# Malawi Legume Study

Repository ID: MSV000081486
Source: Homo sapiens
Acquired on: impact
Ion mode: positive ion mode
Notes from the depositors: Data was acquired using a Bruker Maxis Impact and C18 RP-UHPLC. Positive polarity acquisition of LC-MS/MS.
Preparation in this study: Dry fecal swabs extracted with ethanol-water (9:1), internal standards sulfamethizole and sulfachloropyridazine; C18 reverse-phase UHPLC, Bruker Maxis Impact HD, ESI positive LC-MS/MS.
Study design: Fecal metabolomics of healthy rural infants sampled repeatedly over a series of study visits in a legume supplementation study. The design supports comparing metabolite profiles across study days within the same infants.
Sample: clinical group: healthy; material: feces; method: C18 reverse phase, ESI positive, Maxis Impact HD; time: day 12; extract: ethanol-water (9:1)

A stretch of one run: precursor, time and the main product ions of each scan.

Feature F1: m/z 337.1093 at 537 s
82.947 4
100.078 5
140.984 4
184.889 4
195.173 4
212.119 4
263.102 5
275.103 5
277.166 4
281.155 3
327.256 6
335.220 3
335.316 4
337.105 100

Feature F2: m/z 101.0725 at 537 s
89.006 13
93.058 5
97.011 9
101.071 100

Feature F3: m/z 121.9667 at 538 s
85.863 18
115.979 16
121.965 100

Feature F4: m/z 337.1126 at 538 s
79.054 95
137.969 91
216.123 73
239.090 73
266.114 100
290.892 95
333.250 73
335.192 86

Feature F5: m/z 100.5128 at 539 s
83.085 32
89.001 24
97.009 44
98.007 100

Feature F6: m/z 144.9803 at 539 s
104.048 3
116.976 2
121.966 100
131.963 11
144.982 34

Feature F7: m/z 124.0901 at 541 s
83.060 1
84.058 1
105.046 1
107.060 2
124.087 100

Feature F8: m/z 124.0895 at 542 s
80.050 1
83.061 2
84.046 1
94.086 1
107.058 1
115.966 2
116.968 1
124.087 100

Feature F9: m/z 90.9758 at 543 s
87.996 85
88.011 100

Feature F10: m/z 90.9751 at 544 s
79.001 60
88.004 100

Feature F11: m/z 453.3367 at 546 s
84.101 6
85.009 9
90.977 9
165.094 8
168.068 6
182.893 6
184.890 21
185.874 5
187.004 7
187.037 79
216.922 24
219.133 6
220.257 8
226.957 8
227.991 6
245.103 7
251.093 7
282.824 8
282.908 10
284.818 10
286.817 6
292.002 7
309.128 6
321.245 6
350.236 7
368.781 7
391.824 6
453.332 100

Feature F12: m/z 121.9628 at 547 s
108.950 23
121.966 100

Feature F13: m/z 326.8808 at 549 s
87.976 5
90.977 100
126.966 4
144.984 7
158.929 5
158.963 34
160.001 5
190.900 10
233.848 4
233.900 5
238.879 4
243.886 5
243.956 4
246.897 4
259.893 4
261.901 17
263.893 3
279.910 5
281.899 5
286.968 4
308.107 5
319.946 3
325.150 9

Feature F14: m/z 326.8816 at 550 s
90.977 100
120.986 9
126.969 9
158.965 51
162.906 14
186.046 7
190.904 9
191.895 7
192.900 8
205.151 7
215.889 8
231.887 6
237.107 8
253.122 11
261.908 21
270.917 5
279.922 12
284.224 15
285.171 8
286.312 7
310.195 6
325.276 6

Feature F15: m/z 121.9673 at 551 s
121.038 12
121.079 15
121.965 100

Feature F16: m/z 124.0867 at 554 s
101.951 1
124.087 100

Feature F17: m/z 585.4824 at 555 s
80.947 20
82.944 14
83.084 9
111.003 11
184.890 18
190.900 16
200.951 15
207.099 12
208.910 8
216.922 11
218.913 8
226.953 27
233.847 11
242.848 8
248.858 13
250.854 8
276.121 8
284.820 8
331.949 8
346.242 10
354.806 11
357.151 9
368.919 8
370.071 8
382.991 10
410.762 7
420.949 8
426.806 8
446.796 9
541.040 8
582.296 8
582.379 51
582.861 13
583.389 31
583.476 8
585.482 100

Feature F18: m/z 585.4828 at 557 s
80.949 13
101.095 6
120.078 7
120.988 5
150.059 6
169.124 6
185.890 7
186.885 7
191.906 7
222.126 7
248.864 17
263.916 9
279.239 9
284.813 9
304.111 9
309.296 7
315.265 5
331.942 5
343.157 6
350.813 9
381.178 6
416.771 13
419.028 5
420.772 6
437.775 6
446.778 7
449.142 7
478.041 5
515.196 5
541.007 7
559.370 6
582.368 21
582.867 6
583.231 5
583.418 8
585.480 100

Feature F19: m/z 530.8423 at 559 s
90.973 39
120.989 13
123.116 9
140.071 11
145.049 12
158.966 41
162.989 9
170.904 8
184.893 19
190.897 8
191.909 8
196.109 12
208.890 14
209.914 17
222.977 10
224.031 11
226.952 100
231.068 8
242.852 9
252.865 9
258.957 8
267.977 9
269.819 8
296.884 22
299.126 7
305.056 13
310.700 13
316.867 10
337.142 7
350.815 10
359.182 9
362.919 13
402.743 9
446.722 13
463.214 9
474.085 8

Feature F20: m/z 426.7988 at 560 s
90.977 100
107.069 6
116.971 6
120.984 7
123.113 7
158.960 10
184.892 8
190.901 9
205.080 5
220.964 4
226.953 21
257.044 8
258.889 21
264.918 5
284.775 6
285.798 6
293.068 5
295.173 9
310.085 9
310.837 10
311.821 6
320.869 6
343.009 7
347.020 5
358.950 6
368.976 4
378.819 7
379.003 6
381.046 5
391.247 5
400.272 4
408.386 5
424.229 5
424.330 6
425.287 17

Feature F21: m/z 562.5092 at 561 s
90.975 45
153.175 8
158.920 10
158.965 32
177.981 11
185.148 9
216.923 8
226.948 42
227.956 9
252.275 10
254.291 9
264.270 100
265.274 21
281.314 14
282.283 57
285.277 10
310.312 11
311.325 8
313.944 10
326.878 9
327.341 15
328.888 12
352.803 17
355.336 10
515.323 14
527.511 10
539.440 10
544.508 70
546.522 14
559.376 21
559.448 10
559.512 40
559.865 13
560.381 13
560.513 19
562.504 13

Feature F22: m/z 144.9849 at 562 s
85.038 3
121.967 100
122.966 5
123.966 4
131.962 14
144.983 29

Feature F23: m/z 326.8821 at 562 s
90.976 100
91.977 6
120.990 4
158.965 66
160.967 5
190.061 5
190.903 8
194.868 6
208.913 4
220.867 4
228.890 4
235.899 5
237.099 4
243.094 3
243.878 4
254.902 4
257.037 7
261.898 4
262.900 3
263.879 14
267.139 4
267.269 4
279.863 3
280.907 6
281.898 5
291.194 4
302.829 4
325.153 5

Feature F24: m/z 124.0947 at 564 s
83.063 100
84.057 21
85.075 29
110.091 34

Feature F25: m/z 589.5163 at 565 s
80.945 13
82.943 7
97.100 8
158.965 8
181.019 8
182.902 13
184.896 9
216.927 7
226.926 8
226.954 22
238.113 9
253.143 12
254.819 10
255.058 8
272.994 9
284.824 14
311.297 27
318.882 9
350.812 13
352.304 9
353.217 7
374.166 7
418.242 10
456.905 7
497.131 7
508.941 7
513.951 8
519.023 7
551.003 8
551.936 8
553.332 9
553.523 7
565.887 8
586.478 8
587.546 89
589.514 100

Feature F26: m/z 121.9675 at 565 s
80.940 6
121.966 100

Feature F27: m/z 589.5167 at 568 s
91.981 3
143.069 4
151.140 6
157.024 5
158.987 5
200.954 5
213.107 5
216.922 16
226.883 4
232.087 4
232.910 4
247.244 8
252.876 6
254.962 4
265.251 8
302.826 7
311.289 19
318.866 4
352.796 3
354.986 4
389.943 6
390.197 5
390.405 4
398.989 4
404.130 4
420.886 9
421.798 5
544.307 6
552.511 4
572.374 4
586.463 4
586.518 4
587.418 7
587.495 10
587.550 100
589.523 90

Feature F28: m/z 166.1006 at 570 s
83.063 4
84.042 3
85.077 3
124.088 51
125.080 12
149.056 2
149.072 3
166.099 100

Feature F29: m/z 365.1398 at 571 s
90.978 36
105.070 9
111.043 6
158.965 21
160.969 9
163.077 5
184.891 15
226.871 6
226.955 34
243.102 5
255.055 6
262.145 5
291.154 5
298.862 7
363.222 8
365.137 100

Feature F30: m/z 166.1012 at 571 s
83.061 5
84.046 4
120.966 6
122.043 5
124.088 64
125.079 19
125.106 6
138.987 4
148.091 4
166.099 100

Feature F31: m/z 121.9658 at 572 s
81.069 11
95.024 11
95.063 11
103.951 13
121.965 100

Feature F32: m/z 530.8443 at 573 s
80.948 8
90.977 31
158.965 30
161.017 6
165.054 5
165.917 5
190.896 8
191.027 5
196.868 5
205.050 8
215.077 7
226.895 5
226.911 5
226.953 100
231.058 10
240.891 5
278.985 6
283.130 5
285.131 6
293.972 6
294.940 10
319.055 4
345.895 6
346.787 6
359.951 5
362.924 8
394.884 7
420.275 5
461.032 4
461.182 6
482.084 7
483.289 5
490.979 7
506.998 7
527.520 6
529.136 5

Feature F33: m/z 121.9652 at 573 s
119.012 13
121.965 100

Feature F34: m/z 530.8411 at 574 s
79.056 3
82.944 4
90.976 29
91.015 6
140.074 5
158.964 17
172.860 3
184.881 3
190.909 3
196.874 3
208.912 4
217.930 3
219.033 3
226.916 5
226.954 100
229.065 4
231.258 3
233.888 3
236.960 3
240.972 3
252.877 4
254.976 4
262.944 3
270.982 4
279.085 3
327.139 4
350.749 3
362.914 3
396.936 3
448.994 3
462.849 3
464.884 4
464.948 5
490.982 4
528.981 3
529.114 3

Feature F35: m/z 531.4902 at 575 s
90.978 18
101.073 2
135.001 3
158.933 4
158.965 26
166.866 3
184.884 5
190.906 4
200.953 2
200.975 3
204.998 3
206.226 3
210.856 2
225.835 4
226.951 77
228.953 3
254.005 2
264.925 2
284.804 3
296.864 3
298.093 2
298.865 2
311.986 2
326.896 2
344.982 2
351.990 3
352.795 2
361.795 3
362.920 2
363.925 2
414.784 2
462.925 2
463.285 2
465.241 3
490.998 2
531.490 100

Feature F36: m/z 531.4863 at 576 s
90.976 13
114.135 1
158.962 10
161.132 1
163.004 3
168.898 1
175.959 1
189.018 1
191.901 1
192.938 1
197.972 1
206.897 1
209.991 1
216.002 1
226.130 1
226.951 41
227.117 1
227.958 3
260.126 1
263.963 2
287.977 1
294.941 3
296.948 1
319.666 1
336.920 2
346.960 1
362.920 1
377.871 1
405.872 1
408.956 1
454.247 1
460.944 2
485.849 2
488.991 1
529.329 1
531.485 100

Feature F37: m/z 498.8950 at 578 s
90.977 41
101.980 7
158.966 47
178.928 8
184.890 7
216.921 6
226.921 8
226.953 100
227.953 13
228.943 7
230.981 7
252.874 20
262.885 8
270.980 7
284.838 8
296.998 6
314.998 7
346.794 6
350.226 6
361.046 5
362.922 22
374.106 8
423.833 6
428.994 6
429.992 8
430.910 5
430.987 6
456.844 7
478.917 7
495.558 10
495.968 12
496.533 7
497.234 7
497.355 5

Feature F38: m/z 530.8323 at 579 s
90.975 15
158.965 33
159.967 2
174.035 2
184.888 2
190.880 2
191.905 2
200.948 4
218.924 4
223.202 2
226.920 4
226.951 100
228.958 2
251.126 2
254.168 3
259.004 4
271.286 2
294.936 2
299.096 2
304.989 3
322.973 2
328.008 3
335.220 2
343.174 3
350.826 2
351.813 2
397.987 4
446.980 2
461.001 3
461.050 2
486.783 2
487.798 3
487.979 2
493.236 2
529.207 2
529.256 2

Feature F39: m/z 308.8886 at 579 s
90.974 85
107.953 54
140.971 41
151.147 46
152.965 46
158.963 49
160.953 56
172.982 41
174.019 100
181.068 61
184.881 61
196.022 100
241.039 39
263.944 44
270.286 44
307.143 49
307.192 56
307.220 71

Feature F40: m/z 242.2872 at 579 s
85.101 6
90.975 5
99.117 4
107.971 7
113.132 4
174.938 3
186.222 3
199.226 5
218.923 3
242.286 100
